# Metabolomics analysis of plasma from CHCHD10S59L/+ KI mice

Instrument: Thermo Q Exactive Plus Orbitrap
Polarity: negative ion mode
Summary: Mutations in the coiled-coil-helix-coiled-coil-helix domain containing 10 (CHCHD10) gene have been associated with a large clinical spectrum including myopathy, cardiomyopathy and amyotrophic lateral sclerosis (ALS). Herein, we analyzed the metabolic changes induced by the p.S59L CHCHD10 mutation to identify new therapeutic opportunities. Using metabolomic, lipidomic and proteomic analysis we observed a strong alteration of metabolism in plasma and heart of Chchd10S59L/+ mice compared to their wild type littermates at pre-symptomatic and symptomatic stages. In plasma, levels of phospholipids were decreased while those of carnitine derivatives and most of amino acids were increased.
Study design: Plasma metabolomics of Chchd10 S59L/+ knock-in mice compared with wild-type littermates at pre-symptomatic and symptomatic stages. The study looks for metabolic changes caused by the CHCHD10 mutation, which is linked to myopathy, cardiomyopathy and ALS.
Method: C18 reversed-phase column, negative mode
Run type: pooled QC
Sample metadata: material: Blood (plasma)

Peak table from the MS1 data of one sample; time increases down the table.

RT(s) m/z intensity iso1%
37 441.787 2.0e5 -
37 413.792 2.0e5 -
37 379.778 1.6e5 -
37 205.861 2.6e5 -
37 145.923 3.3e5 -
38 466.834 2.6e5 26
38 363.815 2.3e5 -
38 117.924 1.7e5 -
38 265.878 1.6e5 -
38 482.812 4.6e5 13
38 391.809 3.8e5 -
38 347.837 3.4e5 33
38 247.886 2.9e5 -
38 324.883 2.7e5 -
38 439.815 1.8e5 -
38 318.817 1.8e5 -
38 366.887 1.7e5 -
38 322.887 6.2e5 -
38 200.880 4.2e5 -
38 508.737 2.1e5 -
38 319.890 1.6e5 -
39 230.909 1.0e6 21
39 114.988 7.7e5 -
39 218.982 3.9e5 -
39 184.903 3.0e5 -
39 363.889 1.6e5 -
39 535.823 8.6e5 26
39 278.908 6.5e5 11
39 444.820 4.0e5 30
39 519.845 3.9e5 -
39 320.887 3.3e5 -
39 438.864 3.3e5 -
39 460.797 3.1e5 -
39 452.845 2.9e5 -
39 428.843 2.3e5 41
39 422.887 2.2e5 -
39 612.770 2.1e5 -
39 566.825 2.0e5 -
39 273.911 1.8e5 -
39 344.889 1.6e5 -
39 532.875 9.6e5 33
39 330.839 8.4e5 19
39 564.831 7.2e5 -
39 178.948 6.5e5 -
39 308.907 5.8e5 -
39 314.862 5.7e5 -
39 551.800 5.6e5 -
39 118.965 5.4e5 -
39 360.867 5.0e5 28
39 389.887 4.5e5 36
39 262.931 4.2e5 -
39 386.940 3.8e5 -
39 244.964 3.7e5 29
39 292.930 3.7e5 -
39 516.898 3.5e5 37
39 665.781 3.2e5 -
39 678.811 3.1e5 32
39 681.758 2.4e5 -
39 376.845 2.3e5 -
39 387.941 2.2e5 -
39 408.866 2.2e5 -
39 264.928 2.1e5 -
39 388.937 2.0e5 -
39 662.834 1.9e5 -
39 244.892 1.9e5 -
39 649.803 1.8e5 -
39 574.778 1.8e5 46
39 431.789 1.7e5 -
39 694.789 1.6e5 -
39 328.895 1.6e5 -
39 276.954 1.6e5 -
39 164.926 9.2e5 -
39 215.868 8.3e5 -
39 118.926 5.7e5 -
39 197.902 5.6e5 -
39 148.949 3.7e5 -
39 166.924 3.2e5 -
39 157.862 2.3e5 -
40 502.860 9.7e5 14
40 470.905 9.0e5 23
40 114.987 8.6e5 17
40 616.841 5.4e5 -
40 473.852 5.4e5 -
40 217.865 4.8e5 -
40 489.830 4.7e5 -
40 603.810 4.1e5 -
40 632.818 3.9e5 -
40 227.894 3.7e5 -
40 600.863 3.6e5 -
40 619.787 3.2e5 -
40 382.849 3.0e5 -
40 236.930 2.3e5 -
40 150.946 2.1e5 -
40 199.899 2.0e5 -
40 554.870 1.1e6 -
40 570.847 8.8e5 -
40 359.872 6.8e5 -
40 427.858 6.7e5 -
40 173.925 6.3e5 -
40 638.834 6.0e5 -
